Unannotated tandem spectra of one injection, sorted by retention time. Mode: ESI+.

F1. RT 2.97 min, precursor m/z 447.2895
166.9762|7;
223.1310|8;
247.9533|8;
254.9398|7;
289.0974|9;
301.0098|7;
310.9374|11;
324.2253|7;
346.3116|7;
360.8866|8;
379.2884|10;
445.2447|7;
445.3741|7;
447.2927|100

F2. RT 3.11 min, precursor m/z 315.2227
149.0591|6;
162.9682|5;
173.1550|7;
207.9549|6;
210.0898|7;
212.2587|6;
227.1829|5;
237.9653|6;
246.9169|6;
248.8920|6;
277.2065|6;
305.1426|8;
313.2098|33;
315.2257|100

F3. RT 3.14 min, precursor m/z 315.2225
189.1192|5;
196.0708|5;
221.0873|5;
230.8844|5;
237.1525|6;
239.1118|6;
268.0882|7;
272.8830|5;
275.9886|5;
277.1436|8;
294.1301|6;
312.3178|6;
313.2097|10;
315.2262|100

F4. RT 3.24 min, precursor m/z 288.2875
96.0808|7;
103.9547|7;
123.9646|8;
144.9812|8;
145.1220|10;
158.1230|8;
161.9839|9;
183.0660|8;
246.0108|7;
263.1162|7;
273.2151|13;
286.2584|7;
286.3084|17;
288.2886|100

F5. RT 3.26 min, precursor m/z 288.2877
103.9608|5;
132.1222|5;
137.1023|7;
145.1227|10;
158.1169|8;
170.1929|6;
183.0713|5;
196.1795|5;
237.1027|5;
247.0874|12;
273.2155|7;
286.2685|5;
286.3096|12;
288.2896|100

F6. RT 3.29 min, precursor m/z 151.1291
63.0588|10;
105.0676|13;
111.0917|12;
116.9714|12;
117.9679|14;
120.0774|12;
122.0972|12;
128.9505|12;
134.0951|55;
135.1038|100;
136.1022|11;
151.1321|25

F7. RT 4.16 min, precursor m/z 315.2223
74.8832|5;
198.9853|6;
212.9495|5;
225.1868|7;
252.9608|5;
257.0667|5;
267.1247|6;
269.2626|5;
276.9450|6;
277.2299|6;
281.9717|5;
313.0710|5;
313.2099|16;
315.2238|100

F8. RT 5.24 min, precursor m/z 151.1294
106.0633|12;
107.9490|15;
110.0078|16;
116.9348|13;
120.0891|20;
121.0878|14;
126.0204|22;
134.0966|22;
135.1048|100;
136.1091|23;
151.1291|46

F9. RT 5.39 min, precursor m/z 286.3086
173.1628|7;
207.0690|8;
220.2122|6;
220.9334|7;
239.9618|8;
271.1925|6;
283.1154|6;
284.2920|9;
286.3104|100

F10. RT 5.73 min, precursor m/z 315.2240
116.8914|5;
132.9857|5;
140.9194|4;
143.0013|5;
158.9609|6;
171.0087|5;
190.8968|5;
235.1030|4;
236.1294|5;
247.0226|6;
264.9135|5;
312.2537|4;
313.2068|17;
315.2245|100

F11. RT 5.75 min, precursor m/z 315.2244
172.8588|4;
200.1148|6;
205.1714|6;
239.0835|6;
248.9719|5;
251.1086|6;
253.0961|5;
256.0586|4;
270.3208|5;
277.1362|4;
292.9428|5;
313.2126|12;
313.2778|7;
315.2242|100

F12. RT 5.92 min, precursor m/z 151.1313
77.0142|13;
93.0671|11;
107.0665|17;
119.0700|17;
120.0797|13;
128.0834|10;
130.0436|13;
132.0049|15;
134.0947|19;
135.1040|100;
136.1085|13;
136.9269|12;
151.1316|46

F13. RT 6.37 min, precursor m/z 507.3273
117.9348|6;
139.8839|6;
141.0491|7;
170.0987|8;
230.1158|8;
258.8680|7;
284.9051|5;
306.9376|6;
321.1419|6;
374.9462|5;
429.3124|7;
449.7885|6;
461.8035|6;
507.3244|100

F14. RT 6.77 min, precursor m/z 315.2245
127.0428|6;
141.9866|6;
165.1749|6;
199.0544|5;
211.1950|7;
231.1343|7;
253.1905|6;
281.3022|5;
313.1187|5;
313.2128|7;
313.2771|6;
315.2238|100

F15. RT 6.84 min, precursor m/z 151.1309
83.1138|18;
97.9917|14;
106.9933|16;
107.0736|18;
110.0073|14;
120.0794|30;
121.0810|13;
121.9669|13;
134.0546|16;
134.0969|32;
135.1034|100;
136.1050|33;
149.0220|15;
151.1301|82

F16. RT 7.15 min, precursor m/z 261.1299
122.1054|7;
164.0234|6;
219.9839|4;
228.1487|6;
236.0708|5;
236.9400|5;
245.1209|5;
246.1315|4;
258.7304|5;
259.0698|5;
259.1171|6;
259.2812|12;
261.1307|100

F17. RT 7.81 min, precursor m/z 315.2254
149.0243|8;
171.1358|8;
187.0526|8;
233.9351|8;
245.0740|7;
246.9469|8;
257.0811|9;
263.2440|9;
270.9454|8;
272.2967|8;
313.1255|8;
313.2083|15;
313.2875|10;
315.2260|100

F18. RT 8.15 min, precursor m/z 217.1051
134.0912|5;
176.9717|5;
201.0807|6;
201.1625|5;
215.0935|6;
215.1256|11;
217.1044|100

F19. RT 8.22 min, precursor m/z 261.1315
156.0779|5;
181.0801|8;
208.1457|7;
209.1489|6;
219.0251|6;
224.2065|5;
236.0854|5;
258.2794|4;
259.0787|10;
259.1681|6;
261.1292|100

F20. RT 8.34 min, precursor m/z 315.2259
185.0761|5;
189.0909|5;
209.0684|5;
248.9012|6;
251.9091|6;
302.8227|6;
313.1633|6;
313.2115|27;
313.3327|8;
315.2243|100

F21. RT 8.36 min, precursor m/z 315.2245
97.1028|6;
127.0400|6;
140.0081|5;
151.1423|5;
163.1039|6;
181.1173|5;
201.0238|7;
245.1136|6;
250.9714|6;
267.9814|6;
269.1490|7;
272.9035|5;
313.2078|15;
315.2259|100

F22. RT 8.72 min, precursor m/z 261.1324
230.8640|7;
243.1670|5;
259.0817|11;
259.1198|6;
259.2793|5;
261.1302|100

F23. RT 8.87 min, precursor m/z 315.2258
294.9023|9;
299.2516|9;
313.2159|7;
315.2256|100

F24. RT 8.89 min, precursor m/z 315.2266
212.2073|6;
245.0698|5;
249.9129|5;
263.2298|4;
269.8707|5;
271.9146|4;
271.9933|5;
283.2165|4;
312.3216|4;
313.2089|17;
313.3213|4;
315.2253|100

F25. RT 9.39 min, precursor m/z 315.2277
175.0226|7;
189.0382|6;
194.0147|7;
221.9289|9;
229.1463|6;
245.0726|6;
255.1464|6;
267.2256|7;
273.0180|7;
275.1265|6;
279.2448|10;
313.1624|7;
313.2113|13;
315.2245|100

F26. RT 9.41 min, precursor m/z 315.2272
206.9896|7;
249.2527|8;
258.2810|8;
312.3216|6;
312.3602|6;
313.2108|8;
313.3317|6;
315.2249|100

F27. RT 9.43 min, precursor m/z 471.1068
116.0533|5;
155.1442|6;
172.1163|13;
173.1168|5;
200.9523|6;
265.9664|7;
301.1173|5;
318.6597|5;
411.1739|5;
427.2887|5;
433.3238|5;
469.2935|21;
469.3744|9;
471.1057|100

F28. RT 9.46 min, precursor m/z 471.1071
116.0532|7;
128.1423|2;
172.1153|22;
174.1113|2;
208.0793|2;
265.9616|2;
268.0237|2;
283.1812|2;
286.0376|4;
288.0381|3;
468.3037|2;
469.2884|6;
469.3846|3;
471.1056|100

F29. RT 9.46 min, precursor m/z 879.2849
116.0532|4;
172.1156|17;
173.1186|3;
174.1116|2;
226.9500|2;
270.0240|2;
286.0355|6;
288.0352|3;
395.1637|2;
471.1059|100;
472.1072|21;
473.1033|65;
474.1062|12;
475.1006|9

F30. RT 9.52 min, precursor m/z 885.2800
116.0513|10;
172.1154|15;
226.9528|13;
274.0182|6;
288.0315|7;
471.1049|46;
472.1049|12;
473.1007|100;
474.1062|33;
475.0970|18;
476.0985|10;
477.0986|6;
532.8925|6;
882.5875|5

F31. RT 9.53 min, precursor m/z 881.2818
116.0511|6;
172.1149|16;
173.1237|2;
226.9530|3;
270.9833|4;
286.0318|5;
287.0439|3;
471.1050|100;
472.1072|27;
473.1010|72;
474.1047|16;
475.0974|7;
476.1013|2;
746.8499|2

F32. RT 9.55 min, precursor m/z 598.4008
166.0935|8;
269.2533|7;
288.9217|8;
314.7425|9;
325.0650|8;
464.8832|7;
465.1686|12;
567.8626|7;
587.4012|8;
594.6280|7;
595.3765|31;
595.9223|8;
596.3898|25;
598.3990|100

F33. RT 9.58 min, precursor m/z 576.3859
134.9954|8;
157.1007|9;
173.0770|9;
177.1138|8;
288.9259|10;
422.8355|8;
437.1836|9;
439.1415|8;
447.9259|11;
450.3003|8;
497.9553|8;
573.8286|10;
574.4000|8;
576.3793|100

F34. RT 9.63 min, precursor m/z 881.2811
172.1177|12;
226.9482|23;
232.9837|9;
264.9309|9;
286.0402|9;
311.1271|10;
339.9819|10;
444.4463|9;
469.2998|9;
471.1046|100;
472.1042|23;
473.1040|78;
474.1017|11;
475.0926|11

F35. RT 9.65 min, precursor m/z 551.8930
302.9153|49;
336.2456|56;
353.1255|51;
402.7988|60;
416.2737|48;
417.2501|65;
436.8932|54;
501.2701|55;
507.8322|51;
543.3892|66;
543.8728|52;
549.2768|53;
549.3654|48;
551.8934|100

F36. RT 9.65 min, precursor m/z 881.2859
172.1158|12;
226.9490|23;
315.0073|6;
430.9249|8;
471.1059|100;
472.1065|8;
473.1010|42;
474.1064|11;
475.1009|10;
476.1040|6;
506.4922|6;
585.5541|6;
787.1424|7;
815.5282|7

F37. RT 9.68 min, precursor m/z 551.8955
127.1542|58;
188.0981|62;
214.1509|69;
254.1461|67;
272.1637|65;
305.1740|57;
343.1592|58;
408.2324|68;
482.1976|62;
515.3485|61;
543.8676|58;
549.3309|83;
549.3636|63;
551.8922|100

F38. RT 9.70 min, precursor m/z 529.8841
226.9496|57;
234.1104|57;
259.9242|56;
291.2262|58;
320.1850|56;
371.2231|60;
395.1665|62;
465.2139|83;
496.3275|58;
521.3458|87;
521.3770|100;
521.8626|92;
527.5547|67;
529.8812|89

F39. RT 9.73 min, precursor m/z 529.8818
129.9864|100;
133.0831|93;
226.9527|88;
276.1515|71;
308.8885|68;
329.2428|76;
386.7234|81;
451.2483|69;
466.2213|68;
471.1198|78;
498.2990|81;
521.3652|98;
526.3407|83;
529.8781|97

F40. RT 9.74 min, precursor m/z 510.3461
226.9527|9;
232.1234|5;
292.2257|5;
373.7275|5;
471.1015|15;
473.1052|5;
499.3518|14;
507.3259|10;
507.8057|6;
507.8853|9;
508.3029|6;
508.3282|15;
508.5433|7;
510.3434|100

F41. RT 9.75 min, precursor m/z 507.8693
166.0858|55;
226.9497|54;
232.1314|100;
254.1449|54;
254.2861|60;
282.3096|52;
358.2674|60;
359.2700|57;
434.9487|63;
441.2842|52;
471.1075|64;
499.3572|78;
505.2255|68;
505.3206|83

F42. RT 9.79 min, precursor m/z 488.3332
144.0707|11;
221.1324|12;
254.1369|13;
275.2424|13;
343.8789|10;
353.8177|10;
458.1774|13;
477.8251|13;
478.3445|12;
485.2823|14;
485.8014|12;
485.8646|10;
486.5049|13;
488.3308|100

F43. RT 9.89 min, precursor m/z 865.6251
216.9147|7;
226.9502|18;
243.9336|7;
252.8755|7;
326.8712|9;
352.9008|7;
474.0951|7;
498.8871|7;
548.0444|7;
629.8905|7;
657.9103|7;
861.5533|14;
861.7368|7;
865.6204|100

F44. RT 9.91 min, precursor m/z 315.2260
107.9665|8;
149.0965|11;
156.9463|7;
171.0048|9;
199.1319|7;
249.9034|6;
252.3064|8;
255.1657|7;
313.1580|7;
313.2104|11;
315.2269|100

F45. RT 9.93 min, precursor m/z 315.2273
147.0649|7;
282.2564|7;
289.9207|8;
313.1634|8;
313.2098|17;
315.2250|100

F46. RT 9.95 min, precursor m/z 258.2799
96.0838|50;
153.0518|46;
181.9995|34;
239.1434|33;
239.1958|33;
256.0665|38;
256.1079|36;
256.3046|100

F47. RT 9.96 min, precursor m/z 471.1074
116.0534|9;
129.9932|5;
172.1143|24;
173.1130|9;
200.9511|9;
226.9544|8;
265.9636|11;
268.9788|5;
286.0304|11;
467.8073|5;
469.2939|17;
469.3842|8;
469.5091|6;
471.1040|100

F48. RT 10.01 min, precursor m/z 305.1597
149.0262|7;
303.1156|10;
305.1590|100

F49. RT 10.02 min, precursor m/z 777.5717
135.0050|10;
226.9511|27;
303.0992|9;
303.9364|7;
330.2555|11;
337.0347|7;
424.8935|8;
439.3012|8;
440.7205|7;
506.9048|8;
750.6426|8;
774.4686|8;
775.5338|8;
777.5671|100

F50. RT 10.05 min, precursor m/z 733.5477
132.9915|7;
140.1069|7;
195.1198|7;
197.9795|7;
226.9493|16;
240.2647|7;
268.9529|7;
307.1975|7;
393.2891|7;
522.5437|8;
533.9186|8;
556.8621|8;
729.9692|9;
733.5445|100

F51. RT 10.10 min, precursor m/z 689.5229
150.1329|7;
214.9608|9;
226.9528|17;
236.9042|8;
265.9596|13;
289.2489|9;
329.2422|15;
362.9294|12;
556.8743|7;
606.8098|9;
685.4739|10;
686.4355|16;
687.3943|9;
689.5182|100

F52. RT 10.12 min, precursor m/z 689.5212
140.0665|7;
214.1507|8;
226.9534|14;
327.3604|9;
329.2546|9;
362.9564|8;
416.2849|9;
431.0882|8;
554.8995|12;
556.8437|8;
622.8721|9;
686.3460|9;
687.5176|8;
689.5192|100

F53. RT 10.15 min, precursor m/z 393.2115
149.0209|8;
226.9494|7;
279.9834|10;
327.0906|9;
327.2130|8;
332.1669|7;
359.3260|8;
362.1836|8;
391.2025|7;
393.2092|100

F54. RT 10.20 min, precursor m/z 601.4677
178.1137|8;
226.9472|13;
240.2705|9;
255.2321|8;
265.9595|19;
284.8091|8;
284.8830|9;
294.9497|8;
299.0205|9;
413.3345|9;
437.2836|8;
559.3199|8;
599.3842|11;
601.4628|100

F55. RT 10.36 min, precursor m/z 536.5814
197.9728|6;
200.9520|6;
226.9467|8;
265.9626|18;
266.9675|7;
282.3091|7;
284.2881|14;
285.2909|6;
324.3597|6;
401.9263|8;
453.7851|7;
469.9812|7;
489.8336|6;
536.5738|100

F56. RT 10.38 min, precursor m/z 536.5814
130.1601|6;
226.9527|20;
265.9583|11;
284.2937|8;
311.0091|6;
402.7961|7;
403.9512|7;
477.9567|6;
496.8478|9;
531.3614|6;
532.3604|13;
533.3690|17;
533.5426|9;
536.5749|100

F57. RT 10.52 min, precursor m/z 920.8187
158.9633|11;
175.0318|10;
226.9487|20;
242.9320|11;
265.9668|13;
311.9344|9;
312.0446|12;
317.9358|11;
362.9282|14;
441.2977|100;
442.2979|39;
566.8810|12;
719.8389|15;
918.5695|9

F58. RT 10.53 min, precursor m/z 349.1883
263.8573|74;
269.1723|88;
347.1085|82;
347.1413|72;
347.1656|100;
347.2197|78

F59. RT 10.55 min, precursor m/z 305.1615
183.1704|4;
238.9045|6;
303.0620|6;
303.1101|7;
303.1430|14;
305.1587|100

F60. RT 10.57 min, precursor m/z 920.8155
158.9594|10;
158.9775|9;
197.9808|8;
226.9517|11;
230.0615|6;
362.9327|8;
430.9185|8;
441.2991|100;
442.2996|32;
447.9095|8;
501.5234|7;
502.4956|8;
532.8987|7;
873.1310|6

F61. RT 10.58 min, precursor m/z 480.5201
177.1827|4;
197.0153|3;
256.2891|16;
257.2961|3;
313.2478|3;
329.9457|3;
367.2309|3;
441.3462|100;
441.4184|4;
442.3493|24;
443.3579|5;
477.3148|5;
477.6829|4;
478.3698|6

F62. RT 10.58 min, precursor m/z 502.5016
147.1306|24;
158.9897|25;
226.9785|100;
232.9364|28;
252.9018|21;
265.9852|24;
293.1990|20;
301.0029|31;
367.0173|22;
437.2779|32;
441.3440|27;
442.3452|21;
477.0219|28;
500.5713|100

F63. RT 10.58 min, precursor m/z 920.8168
226.9748|19;
227.9815|12;
228.9804|8;
243.9650|9;
271.0179|8;
315.1846|12;
379.9613|13;
441.3467|100;
441.5237|8;
442.3512|50;
443.3536|13;
502.5541|11;
503.5541|18;
719.9365|15

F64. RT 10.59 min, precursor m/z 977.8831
158.9836|10;
226.9772|46;
339.2430|8;
362.9684|8;
430.9620|24;
441.3473|100;
441.8065|6;
442.3510|41;
443.3524|15;
496.6051|6;
558.6302|9;
559.6205|9;
566.9420|6;
702.9377|7

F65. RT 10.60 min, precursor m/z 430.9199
158.9806|29;
226.9768|100;
227.0054|7;
227.9755|11;
228.9832|9;
297.3229|6;
311.3292|13;
327.2505|6;
354.0185|8;
362.9682|12;
415.2929|9;
428.3313|8;
429.2994|12;
429.3673|16

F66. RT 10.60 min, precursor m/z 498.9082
90.9913|11;
158.9816|10;
204.1118|9;
226.9771|100;
231.0900|9;
294.9680|17;
362.9674|18;
386.8992|9;
430.9637|13;
441.3564|10;
442.3469|14;
455.1789|9;
496.5967|9;
497.3583|9

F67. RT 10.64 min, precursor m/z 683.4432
150.1444|100;
198.1336|56;
215.1580|59;
219.2024|58;
226.9741|79;
253.1067|50;
311.3264|72;
320.9061|54;
408.3096|70;
479.2239|56;
613.4021|76;
624.9686|52;
661.4932|56;
680.4647|57

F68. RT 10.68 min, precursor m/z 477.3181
103.1167|25;
118.0757|28;
228.2805|70;
242.3030|23;
256.3191|100;
410.1544|23;
430.4979|23;
435.3513|27;
474.2091|55;
474.4143|23;
475.2031|42;
475.3947|25;
475.4315|37;
475.4864|23

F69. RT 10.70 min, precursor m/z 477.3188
181.1253|35;
184.9434|30;
228.2806|59;
256.3191|100;
271.0334|37;
287.1946|38;
410.9965|30;
415.3657|33;
441.8652|30;
443.3014|30;
474.4183|31;
475.2021|64;
475.2521|31;
477.3131|34

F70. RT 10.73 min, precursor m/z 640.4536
150.1598|60;
213.1541|35;
225.1610|34;
227.0011|40;
283.3214|100;
301.0333|58;
311.3610|58;
369.0566|36;
608.4835|36;
634.0450|44;
637.5529|48;
638.0984|64;
638.1388|33;
638.5996|48

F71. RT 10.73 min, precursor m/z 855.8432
152.0019|3;
227.0025|15;
306.9614|3;
315.2249|4;
363.0076|4;
431.0096|4;
441.3944|100;
442.3966|20;
448.9910|3;
515.9964|3;
527.9300|3;
584.0093|5;
652.0005|3;
720.0166|3

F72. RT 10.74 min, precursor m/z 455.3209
159.0006|32;
175.0531|54;
189.0562|33;
189.1273|33;
201.0122|32;
227.0100|39;
371.2381|37;
389.7846|39;
418.0806|35;
419.3975|53;
451.8752|36;
452.3975|80;
453.3097|32;
453.3995|100

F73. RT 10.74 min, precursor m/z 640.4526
173.1922|55;
223.1486|29;
227.0013|100;
283.3275|88;
312.3625|50;
434.9320|30;
448.0292|31;
472.9953|31;
507.2572|32;
573.9835|29;
637.5584|52;
638.4627|52;
638.6006|32;
638.7410|62

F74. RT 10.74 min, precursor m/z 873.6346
227.0021|40;
242.9945|10;
243.9935|10;
266.0262|10;
337.1855|10;
391.2949|10;
402.0237|11;
441.3968|100;
442.4002|20;
443.4044|16;
455.4113|74;
456.4179|21;
457.3692|11;
869.7133|10

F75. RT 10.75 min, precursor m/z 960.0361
158.9967|40;
226.9989|75;
228.0120|40;
271.0321|43;
295.0005|63;
345.0962|41;
422.0005|41;
443.0007|42;
448.0250|47;
477.4153|45;
480.5351|57;
491.2042|41;
538.7174|100;
674.0437|39

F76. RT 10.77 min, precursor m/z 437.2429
149.0573|52;
184.9268|100;
184.9519|52;
251.2225|54;
252.9352|89;
305.2001|59;
315.2278|64;
320.9402|62;
321.1720|53;
322.9543|62;
357.2320|65;
367.2091|53;
371.2379|80;
375.1656|59

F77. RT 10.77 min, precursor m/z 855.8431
122.1260|5;
159.0022|6;
176.9898|4;
227.0021|12;
243.9972|7;
312.0030|8;
378.9956|4;
431.0028|4;
441.3957|100;
442.3986|21;
448.0082|5;
459.4034|4;
651.9987|5;
720.0098|6

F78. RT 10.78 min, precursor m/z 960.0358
219.0705|24;
227.0024|100;
252.9370|21;
348.9335|20;
363.0031|27;
381.0092|21;
454.3112|20;
478.4345|22;
480.2690|23;
511.2231|23;
516.0042|27;
693.9846|21;
821.9926|21;
823.9910|20

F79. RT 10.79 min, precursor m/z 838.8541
158.9841|23;
198.9803|11;
226.9741|100;
274.0491|15;
362.9670|32;
430.9587|24;
566.9510|42;
634.9548|14;
635.9365|13;
658.9001|10;
702.9359|34;
703.4393|11;
770.9273|23;
836.5952|10

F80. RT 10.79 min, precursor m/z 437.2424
150.0385|39;
184.9097|58;
218.9489|34;
231.1225|39;
236.0806|37;
239.0068|42;
293.2011|49;
300.9925|40;
357.1847|42;
371.2050|100;
372.2038|35;
375.2356|33;
376.2463|35;
435.2064|35

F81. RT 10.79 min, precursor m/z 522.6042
111.1266|18;
137.1238|18;
184.9064|19;
228.2542|17;
270.3324|17;
282.3542|17;
317.9984|19;
320.9012|22;
441.3452|31;
442.3473|19;
455.3651|53;
480.5695|100;
505.3961|17;
520.6058|26

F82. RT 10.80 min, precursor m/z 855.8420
63.0849|6;
158.9802|9;
226.9764|18;
308.9919|6;
362.9633|12;
379.9652|6;
427.3387|7;
441.3458|100;
442.3460|16;
498.9596|9;
515.9513|8;
651.9432|9;
663.9314|7;
719.0007|7

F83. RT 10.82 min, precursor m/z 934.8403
158.9617|15;
175.0470|11;
226.9490|34;
270.9752|15;
323.1053|11;
362.9301|14;
441.2979|25;
442.3006|12;
455.3100|100;
456.3206|14;
634.8730|13;
796.7744|11;
931.6338|11;
932.6370|13

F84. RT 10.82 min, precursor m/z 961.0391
106.9523|9;
159.9680|9;
226.9525|64;
265.9625|8;
270.9867|9;
331.7465|8;
417.2274|8;
455.3051|10;
480.5113|100;
481.5169|24;
482.5348|12;
576.4333|8;
868.2474|8;
956.7215|10

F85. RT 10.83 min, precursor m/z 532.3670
140.1476|46;
226.9549|74;
338.3579|40;
381.2898|42;
455.3116|72;
456.2613|41;
461.0346|41;
466.4987|49;
498.2612|38;
521.3690|44;
529.3073|70;
529.4026|100;
530.3152|71;
530.5424|54

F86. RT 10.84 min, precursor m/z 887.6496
226.9520|16;
238.9279|7;
268.9658|7;
270.9833|10;
441.2829|11;
455.3131|100;
456.3195|42;
457.3129|17;
458.3207|11;
459.2755|8;
465.2184|7;
466.9112|7;
469.2908|10;
595.4262|7

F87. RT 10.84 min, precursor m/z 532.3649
200.1136|61;
271.0685|44;
413.2854|43;
430.9102|71;
455.3172|100;
473.3620|58;
495.6700|53;
528.5500|44;
529.3116|94;
529.3922|61;
529.5433|45;
529.8730|47;
530.3172|68;
530.5178|56

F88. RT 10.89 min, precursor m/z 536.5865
129.9823|24;
166.0836|25;
180.9541|24;
262.9488|24;
265.9614|26;
284.2943|100;
467.2162|26;
468.2148|24;
473.1928|24;
492.5417|57;
494.5204|72;
529.3827|25;
533.3558|30;
534.6027|36

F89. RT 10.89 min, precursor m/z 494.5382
158.9651|40;
226.9512|78;
242.2468|26;
270.2790|25;
271.2816|26;
271.3338|15;
284.2941|18;
298.3120|16;
454.7935|19;
455.3166|100;
456.3192|84;
457.1191|22;
457.3218|19;
491.2094|15

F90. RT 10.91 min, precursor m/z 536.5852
108.0581|20;
130.1523|20;
226.9524|46;
256.2682|22;
257.2646|20;
265.9612|33;
269.7787|24;
282.3152|56;
284.2924|100;
401.9401|27;
492.5487|23;
494.5238|24;
495.5255|20;
533.3707|29

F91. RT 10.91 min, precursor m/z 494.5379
226.9532|39;
242.2450|26;
256.2582|15;
268.2902|7;
270.2787|29;
298.1709|7;
312.3207|13;
329.1712|12;
335.3330|8;
362.9521|7;
430.9055|15;
455.3104|100;
456.3138|25;
492.5021|8

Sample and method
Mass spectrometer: maXis
Study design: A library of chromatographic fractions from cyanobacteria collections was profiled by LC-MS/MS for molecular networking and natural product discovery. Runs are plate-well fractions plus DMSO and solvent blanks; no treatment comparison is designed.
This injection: run type: blank; method: LC-ESI-qToF MS/MS, maXis
Title: Cyanobacteria
